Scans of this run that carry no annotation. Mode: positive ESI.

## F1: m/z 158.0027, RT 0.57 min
top [over 70%]: [125.002]
high [30 to 70%]: [97.008 / 106.992]
low [up to 10%]: [78.997]

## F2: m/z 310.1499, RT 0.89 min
top [over 70%]: [292.139]
high [30 to 70%]: [274.128 / 310.153]
mid [10 to 30%]: [83.049 / 84.045 / 85.029 / 87.044 / 95.049 / 98.060 / 111.044 / 114.055 / 116.071 / 130.086 / 131.070 / 132.066 / 146.081 / 165.055 / 224.092 / 242.103 / 260.113 / 278.124]
low [up to 10%]: [88.076 / 97.028 / 99.044 / 113.060 / 123.044 / 124.076 / 125.060 / 128.071 / 129.054 / 136.076 / 137.060 / 139.039 / 169.050 / 228.087 / 293.112]

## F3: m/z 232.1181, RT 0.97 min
top [over 70%]: [95.049 / 214.107 / 232.115]
high [30 to 70%]: [84.045 / 111.044 / 125.060 / 126.055 / 128.071 / 137.060 / 154.086 / 155.070 / 196.097]
mid [10 to 30%]: [83.049 / 85.029 / 96.044 / 97.065 / 98.060 / 99.044 / 110.060 / 112.076 / 113.060 / 114.055 / 123.044 / 138.055 / 140.070 / 142.086 / 144.066 / 152.071 / 158.081 / 168.065 / 172.097 / 182.081 / 190.108 / 200.091 / 208.956 / 214.050]

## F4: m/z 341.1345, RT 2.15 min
top [over 70%]: [341.137]
high [30 to 70%]: [323.123 / 324.107]
mid [10 to 30%]: [277.119 / 278.102 / 295.128 / 296.112 / 305.110 / 306.098]
low [up to 10%]: [124.076 / 145.101 / 147.081 / 154.086 / 159.081 / 161.096 / 163.075 / 175.076 / 187.075 / 187.112 / 189.090 / 191.070 / 203.070 / 205.086 / 213.091 / 217.085 / 231.065 / 231.102 / 232.097 / 234.112 / 259.095 / 260.091 / 277.073 / 281.113 / 287.092 / 323.081 / 323.162]

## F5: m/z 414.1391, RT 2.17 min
top [over 70%]: [379.101 / 397.112]
high [30 to 70%]: [333.098 / 351.107 / 361.093 / 396.129 / 414.144]
mid [10 to 30%]: [98.060 / 215.107 / 229.086 / 243.103 / 245.081 / 259.097 / 269.083 / 271.097 / 287.091 / 287.128 / 289.107 / 297.076 / 297.112 / 304.120 / 305.102 / 315.087 / 315.123 / 332.115 / 333.134 / 336.109 / 343.081 / 343.117 / 350.088 / 350.126 / 361.130 / 368.136 / 378.120 / 379.138 / 396.171]

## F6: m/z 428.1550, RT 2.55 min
top [over 70%]: [393.120 / 428.159]
high [30 to 70%]: [329.102 / 347.113 / 365.125 / 375.108 / 411.133]
mid [10 to 30%]: [213.091 / 217.086 / 227.106 / 239.107 / 243.100 / 245.081 / 255.101 / 257.082 / 257.117 / 259.097 / 273.113 / 283.097 / 285.112 / 301.107 / 303.125 / 311.091 / 319.120 / 347.076 / 357.095 / 357.135 / 364.101 / 365.085 / 375.069 / 375.146 / 392.099 / 392.141 / 393.080 / 410.108 / 410.151]

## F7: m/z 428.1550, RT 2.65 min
top [over 70%]: [393.118]
high [30 to 70%]: [329.102 / 347.113 / 365.124 / 375.108 / 411.131 / 428.152]
mid [10 to 30%]: [201.090 / 213.091 / 215.107 / 229.087 / 239.107 / 243.102 / 255.102 / 257.081 / 257.118 / 259.097 / 273.112 / 283.097 / 285.112 / 287.090 / 301.107 / 311.092 / 319.118 / 329.139 / 333.098 / 357.097 / 364.099 / 364.148 / 365.080 / 374.127 / 375.146 / 392.098 / 392.141 / 393.079 / 410.149]

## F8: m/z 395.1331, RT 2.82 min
top [over 70%]: [377.133]
high [30 to 70%]: [331.124 / 359.119]
mid [10 to 30%]: [185.095 / 197.097 / 199.111 / 201.091 / 211.111 / 213.091 / 215.107 / 225.092 / 227.106 / 239.107 / 241.086 / 241.122 / 243.100 / 257.118 / 267.102 / 269.118 / 285.077 / 285.114 / 289.110 / 303.126 / 313.110 / 317.109 / 331.083 / 332.113 / 333.142 / 335.122 / 341.104 / 349.095 / 349.137 / 350.126 / 360.111 / 377.172 / 378.117]

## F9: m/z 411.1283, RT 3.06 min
top [over 70%]: [393.120 / 411.133]
high [30 to 70%]: [255.101 / 283.097 / 301.108 / 329.103 / 347.116 / 365.129 / 375.106 / 393.166]
mid [10 to 30%]: [175.075 / 201.091 / 211.112 / 213.092 / 215.106 / 227.106 / 239.107 / 241.086 / 241.123 / 257.117 / 259.096 / 273.113 / 285.114 / 287.093 / 303.126 / 319.121 / 329.141 / 333.098 / 347.155 / 348.107 / 357.098 / 357.137 / 375.150 / 376.100 / 394.116 / 394.162]

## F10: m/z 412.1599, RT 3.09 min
top [over 70%]: [377.125 / 395.139]
high [30 to 70%]: [313.107 / 331.119 / 348.110 / 349.131 / 359.113 / 394.114 / 394.159 / 412.156]
mid [10 to 30%]: [130.159 / 213.091 / 215.107 / 227.106 / 243.102 / 257.117 / 267.102 / 271.097 / 285.112 / 295.097 / 302.106 / 303.123 / 317.101 / 320.115 / 330.104 / 330.135 / 331.081 / 341.103 / 348.147 / 349.092 / 359.150 / 366.117 / 376.098 / 376.144 / 377.086 / 395.097]

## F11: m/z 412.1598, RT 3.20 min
top [over 70%]: [377.125 / 395.137]
high [30 to 70%]: [285.113 / 313.107 / 331.118 / 348.107 / 349.130 / 359.113 / 376.145 / 394.115 / 394.157 / 412.154]
mid [10 to 30%]: [185.097 / 213.091 / 215.107 / 227.108 / 241.123 / 243.101 / 257.118 / 267.102 / 269.118 / 271.096 / 287.129 / 302.105 / 303.123 / 330.101 / 330.137 / 331.081 / 334.130 / 341.103 / 348.149 / 352.142 / 358.132 / 366.114 / 376.105 / 377.086]

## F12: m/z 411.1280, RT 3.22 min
top [over 70%]: [347.114 / 393.123 / 411.131]
high [30 to 70%]: [255.102 / 301.108 / 329.103 / 365.127 / 375.106 / 393.164]
mid [10 to 30%]: [185.096 / 197.096 / 211.112 / 213.092 / 215.106 / 227.107 / 229.086 / 231.101 / 239.107 / 241.086 / 241.122 / 243.101 / 257.117 / 259.097 / 273.113 / 283.097 / 285.113 / 287.092 / 305.105 / 311.091 / 319.121 / 329.140 / 347.153 / 357.095 / 375.150 / 394.114 / 394.161]

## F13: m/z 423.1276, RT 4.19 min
top [over 70%]: [423.127]
mid [10 to 30%]: [227.107 / 271.098 / 285.112 / 313.107 / 313.144 / 331.118 / 341.102 / 341.139 / 359.113 / 359.151 / 377.119 / 387.099 / 387.149 / 405.119 / 405.159]
low [up to 10%]: [201.091 / 211.112 / 215.106 / 225.127 / 241.123 / 243.101 / 253.124 / 255.101 / 257.118 / 267.102 / 269.117 / 271.132 / 295.097 / 295.133 / 299.128 / 315.123 / 317.102 / 331.156 / 369.135 / 377.162]

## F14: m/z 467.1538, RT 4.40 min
top [over 70%]: [467.158]
high [30 to 70%]: [403.137]
mid [10 to 30%]: [213.092 / 227.107 / 239.106 / 243.102 / 253.123 / 255.103 / 257.118 / 265.123 / 269.117 / 281.117 / 297.112 / 311.128 / 313.144 / 329.139 / 339.123 / 341.139 / 343.117 / 343.154 / 357.133 / 367.115 / 367.155 / 375.146 / 385.126 / 405.156 / 407.132 / 413.116 / 421.152 / 431.130 / 449.145 / 450.147]
low [up to 10%]: [147.081 / 159.081 / 299.128 / 385.167]

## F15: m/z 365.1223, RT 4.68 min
top [over 70%]: [365.121]
mid [10 to 30%]: [227.106 / 255.102 / 273.112 / 283.096 / 301.107 / 301.143 / 319.117 / 347.112 / 347.150]
low [up to 10%]: [157.101 / 183.117 / 185.096 / 199.112 / 201.091 / 203.106 / 211.112 / 213.091 / 213.127 / 215.106 / 229.122 / 231.101 / 241.086 / 241.122 / 245.117 / 255.138 / 257.116 / 259.097 / 259.132 / 283.133 / 287.091 / 303.122 / 305.102 / 319.154 / 329.102 / 329.138]

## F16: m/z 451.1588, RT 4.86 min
top [over 70%]: [341.138 / 387.144 / 433.150]
high [30 to 70%]: [227.107 / 239.106 / 253.123 / 281.117 / 285.112 / 295.133 / 299.128 / 309.112 / 313.144 / 323.128 / 327.123 / 359.149 / 369.133 / 389.160 / 405.156 / 415.135]
mid [10 to 30%]: [175.075 / 199.112 / 213.091 / 225.128 / 243.102 / 255.138 / 257.117 / 271.133 / 283.133 / 297.148 / 313.108 / 343.155 / 345.134 / 355.119 / 371.148 / 373.130 / 419.134]

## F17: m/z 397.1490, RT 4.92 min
top [over 70%]: [333.133 / 361.128 / 379.139 / 397.153]
high [30 to 70%]: [227.107 / 231.102 / 241.122 / 243.137 / 245.117 / 269.117 / 273.112 / 287.128 / 291.123 / 301.107 / 305.139 / 315.122 / 319.118 / 351.144]
mid [10 to 30%]: [157.101 / 171.117 / 185.096 / 189.091 / 201.127 / 203.106 / 213.091 / 215.107 / 229.086 / 229.121 / 231.137 / 255.103 / 259.133 / 271.133 / 289.144 / 297.112 / 315.159 / 343.117]

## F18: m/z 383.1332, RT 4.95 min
top [over 70%]: [383.131]
high [30 to 70%]: [273.111 / 291.122 / 301.106 / 301.143 / 319.117 / 319.153 / 337.127 / 347.149 / 365.119]
mid [10 to 30%]: [173.096 / 185.096 / 187.112 / 189.091 / 203.107 / 213.091 / 215.107 / 217.087 / 217.122 / 219.101 / 227.107 / 229.122 / 231.101 / 245.117 / 255.103 / 255.138 / 259.096 / 259.133 / 273.147 / 275.127 / 277.107 / 305.102 / 323.112 / 329.138 / 347.111 / 365.166]

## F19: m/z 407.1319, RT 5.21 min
top [over 70%]: [407.131]
mid [10 to 30%]: [389.115 / 389.166]
low [up to 10%]: [211.112 / 227.108 / 239.107 / 241.122 / 253.123 / 255.102 / 255.138 / 269.117 / 269.153 / 271.133 / 283.096 / 283.132 / 287.128 / 297.113 / 297.149 / 301.107 / 301.143 / 315.123 / 315.159 / 325.107 / 325.144 / 329.103 / 329.140 / 343.117 / 343.155 / 345.131 / 345.169 / 347.149 / 361.128 / 361.165 / 363.142 / 371.150 / 375.102]

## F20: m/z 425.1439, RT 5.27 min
top [over 70%]: [425.138]
high [30 to 70%]: [407.126]
mid [10 to 30%]: [213.091 / 215.106 / 217.087 / 229.122 / 231.102 / 241.122 / 243.102 / 257.117 / 269.117 / 271.133 / 273.112 / 283.131 / 287.127 / 297.149 / 299.128 / 301.107 / 301.144 / 315.123 / 315.159 / 319.118 / 325.143 / 333.133 / 343.118 / 343.149 / 347.113 / 347.149 / 361.126 / 361.165 / 371.148 / 379.135 / 389.116 / 389.167 / 393.118 / 407.174]

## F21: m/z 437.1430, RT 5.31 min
top [over 70%]: [437.137]
mid [10 to 30%]: [373.122 / 373.161 / 405.112 / 419.122 / 419.169]
low [up to 10%]: [173.094 / 201.089 / 239.105 / 243.100 / 253.121 / 257.115 / 269.115 / 271.131 / 281.115 / 281.151 / 285.108 / 285.146 / 295.130 / 309.146 / 311.125 / 313.104 / 313.141 / 327.120 / 327.157 / 331.114 / 331.152 / 345.131 / 355.151 / 361.123 / 375.138 / 383.145 / 391.134 / 393.149 / 401.117 / 401.165]

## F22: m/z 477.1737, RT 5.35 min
top [over 70%]: [477.175]
mid [10 to 30%]: [459.167]
low [up to 10%]: [105.070 / 119.086 / 123.080 / 135.081 / 141.054 / 147.080 / 163.075 / 177.091 / 195.066 / 195.117 / 207.101 / 213.092 / 225.128 / 253.122 / 279.138 / 293.118 / 321.149 / 325.144 / 351.161 / 353.137 / 353.174 / 367.155 / 371.147 / 381.138 / 385.165 / 389.161 / 395.148 / 413.161 / 415.172 / 423.143 / 431.172 / 433.185 / 441.154 / 445.152]

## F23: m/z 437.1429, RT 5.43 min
top [over 70%]: [327.159 / 355.154 / 373.124 / 373.169 / 401.167 / 405.113 / 419.121 / 419.171]
high [30 to 70%]: [109.065 / 197.133 / 201.091 / 227.107 / 239.107 / 241.121 / 253.122 / 255.138 / 267.101 / 267.138 / 283.133 / 285.112 / 285.148 / 299.128 / 313.143 / 327.122 / 329.138 / 331.153 / 341.138 / 345.132 / 345.170 / 359.112 / 359.149 / 375.141 / 383.148 / 391.138 / 391.181 / 401.122]

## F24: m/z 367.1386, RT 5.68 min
top [over 70%]: [367.136]
high [30 to 70%]: [257.117 / 303.123 / 321.133 / 349.128]
mid [10 to 30%]: [145.101 / 157.101 / 159.117 / 171.117 / 173.096 / 187.112 / 201.091 / 203.107 / 213.127 / 215.106 / 217.123 / 229.122 / 231.139 / 241.122 / 243.101 / 245.117 / 247.096 / 257.153 / 259.133 / 261.112 / 271.097 / 275.128 / 285.112 / 285.148 / 289.106 / 303.159 / 321.170 / 331.118 / 331.151 / 335.111 / 349.166]

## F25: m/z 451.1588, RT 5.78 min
top [over 70%]: [451.158]
mid [10 to 30%]: [369.169 / 419.131 / 433.187]
low [up to 10%]: [109.065 / 133.101 / 151.075 / 187.111 / 213.090 / 241.122 / 255.137 / 257.115 / 269.116 / 283.134 / 285.148 / 297.149 / 299.129 / 299.164 / 309.149 / 313.144 / 327.157 / 341.138 / 341.174 / 345.167 / 351.122 / 355.156 / 359.148 / 369.129 / 375.142 / 387.141 / 387.183 / 389.156 / 397.164 / 405.154 / 415.179 / 433.141]

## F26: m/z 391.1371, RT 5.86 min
top [over 70%]: [149.023]
high [30 to 70%]: [391.136]
mid [10 to 30%]: [167.034]

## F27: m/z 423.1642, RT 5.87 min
top [over 70%]: [423.169]
mid [10 to 30%]: [195.116 / 253.122 / 271.132 / 285.147 / 295.133 / 299.128 / 317.137 / 331.155 / 341.138 / 345.133 / 359.147 / 359.186 / 377.160 / 387.143 / 391.137 / 405.152]
low [up to 10%]: [107.086 / 109.065 / 133.101 / 185.095 / 197.096 / 213.091 / 215.107 / 229.123 / 239.107 / 243.138 / 259.096 / 281.116 / 313.144 / 323.164 / 327.123 / 341.173 / 361.164 / 369.133 / 387.186]

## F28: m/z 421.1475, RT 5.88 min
top [over 70%]: [421.142]
mid [10 to 30%]: [389.120]
low [up to 10%]: [109.064 / 157.100 / 187.111 / 203.068 / 243.137 / 267.137 / 269.116 / 269.152 / 283.130 / 283.167 / 285.109 / 297.110 / 311.128 / 311.160 / 315.120 / 315.154 / 329.136 / 329.171 / 339.120 / 339.155 / 343.115 / 343.153 / 345.129 / 357.130 / 357.166 / 359.144 / 367.152 / 375.139 / 375.179 / 377.154 / 385.121 / 385.162 / 403.134 / 403.172]

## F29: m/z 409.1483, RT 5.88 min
top [over 70%]: [409.145]
mid [10 to 30%]: [215.107 / 239.107 / 285.112 / 299.128 / 299.163 / 303.122 / 317.139 / 327.121 / 327.159 / 345.133 / 345.169 / 363.144 / 373.127 / 373.166 / 391.132 / 391.183]
low [up to 10%]: [143.085 / 157.101 / 173.133 / 183.117 / 201.091 / 229.123 / 243.139 / 245.081 / 257.117 / 271.134 / 281.119 / 285.148 / 303.157 / 317.173 / 321.133 / 331.118 / 355.155 / 363.183 / 377.123]

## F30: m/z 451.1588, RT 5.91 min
top [over 70%]: [451.154]
mid [10 to 30%]: [341.138 / 387.181 / 419.132 / 433.147]
low [up to 10%]: [121.101 / 149.060 / 157.102 / 171.117 / 185.096 / 227.106 / 239.143 / 279.135 / 283.131 / 297.146 / 309.148 / 313.144 / 323.129 / 323.164 / 327.119 / 327.159 / 331.120 / 331.155 / 345.171 / 355.117 / 355.157 / 359.185 / 369.132 / 369.172 / 373.126 / 375.139 / 389.158 / 397.163 / 405.151 / 415.176 / 433.194]

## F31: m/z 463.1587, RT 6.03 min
top [over 70%]: [399.181 / 445.145]
high [30 to 70%]: [95.049 / 143.085 / 173.097 / 255.139 / 293.118 / 311.129 / 335.126 / 339.161 / 353.176 / 429.140 / 431.128]

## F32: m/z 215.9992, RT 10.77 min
top [over 70%]: [87.977 / 173.989]
low [up to 10%]: [151.939]

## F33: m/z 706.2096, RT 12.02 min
top [over 70%]: [91.057]
high [30 to 70%]: [287.007 / 301.059 / 357.068 / 361.026 / 495.266 / 607.392]
mid [10 to 30%]: [93.054 / 167.055 / 169.052 / 223.064 / 224.064 / 225.043 / 225.062 / 226.045 / 285.010 / 286.010 / 299.058 / 300.063 / 302.059 / 355.070 / 356.070 / 358.069 / 359.028 / 359.067 / 360.029 / 362.028 / 363.025 / 373.099 / 375.085 / 431.087 / 433.087 / 439.205 / 551.327 / 663.448]
low [up to 10%]: [303.058]

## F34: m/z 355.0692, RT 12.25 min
top [over 70%]: [91.057 / 285.010 / 355.070]
mid [10 to 30%]: [82.945 / 90.977 / 114.073 / 268.977 / 303.021]
low [up to 10%]: [93.036 / 95.016 / 209.080]

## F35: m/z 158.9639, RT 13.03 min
top [over 70%]: [90.977]
mid [10 to 30%]: [136.051]
low [up to 10%]: [77.014 / 118.040 / 132.055]

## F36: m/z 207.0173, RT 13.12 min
top [over 70%]: [115.964]
high [30 to 70%]: [133.975]
mid [10 to 30%]: [156.991 / 184.001]
low [up to 10%]: [116.972 / 165.991]

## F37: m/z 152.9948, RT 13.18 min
top [over 70%]: [89.002 / 111.968]
high [30 to 70%]: [98.007 / 112.018 / 129.979]
mid [10 to 30%]: [88.004 / 88.952 / 100.014 / 117.959 / 135.970 / 140.975]
low [up to 10%]: [79.997 / 97.010 / 98.017 / 101.011 / 109.020 / 111.020 / 115.964 / 118.967 / 152.995]

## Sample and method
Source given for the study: environmental samples
Instrument: Q Exactive
Study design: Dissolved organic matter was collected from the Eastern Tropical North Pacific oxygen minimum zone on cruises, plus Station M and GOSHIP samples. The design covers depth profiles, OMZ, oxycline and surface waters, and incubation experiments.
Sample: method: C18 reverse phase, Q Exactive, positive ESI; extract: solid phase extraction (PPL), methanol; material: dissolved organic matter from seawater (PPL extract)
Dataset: Lab ETNP 2017 and 2018
